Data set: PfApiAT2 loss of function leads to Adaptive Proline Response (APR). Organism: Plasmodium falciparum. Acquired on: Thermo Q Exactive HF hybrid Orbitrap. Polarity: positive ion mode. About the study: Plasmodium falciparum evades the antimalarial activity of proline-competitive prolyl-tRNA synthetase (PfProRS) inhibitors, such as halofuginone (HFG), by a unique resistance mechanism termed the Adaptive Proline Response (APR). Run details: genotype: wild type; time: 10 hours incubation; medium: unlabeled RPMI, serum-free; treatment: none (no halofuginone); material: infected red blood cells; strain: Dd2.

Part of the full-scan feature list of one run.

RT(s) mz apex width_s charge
497 204.142 4.3e5 4 -
497 72.081 3.5e5 13 -
497 354.096 3.2e5 4 -
497 192.123 2.5e5 4 -
498 385.128 1.1e6 5 1
498 124.082 3.3e5 2 -
498 247.187 3.2e5 8 -
498 247.179 1.3e6 9 -
498 247.177 1.1e6 8 -
498 186.228 3.5e5 19 -
498 124.092 3.2e5 7 -
498 403.181 3.6e5 4 -
498 83.060 3.4e5 2 -
498 234.108 3.3e5 4 -
499 123.081 5.3e5 2 -
499 247.149 5.3e5 9 -
499 70.065 1.7e6 3 -
499 417.171 2.5e5 2 -
500 225.063 1.4e6 3 1
500 186.112 9.6e5 4 -
500 118.065 7.8e5 70 -
500 122.097 7.0e5 5 -
500 439.153 5.3e5 2 1
500 125.084 4.8e5 10 -
500 455.127 4.2e5 3 -
500 83.060 3.6e5 1 -
500 231.071 9.3e5 3 -
500 188.105 6.9e5 3 -
500 214.079 3.3e5 17 -
500 70.065 1.7e6 1 -
501 306.129 2.5e5 5 -
502 118.123 4.0e5 5 -
502 190.107 1.4e6 4 1
502 187.218 3.0e5 16 -
502 230.095 2.5e5 3 -
503 186.214 4.0e5 6 -
503 214.081 3.0e5 13 -
503 324.058 2.6e5 7 -
504 248.123 4.5e5 3 -
504 293.207 4.2e5 3 -
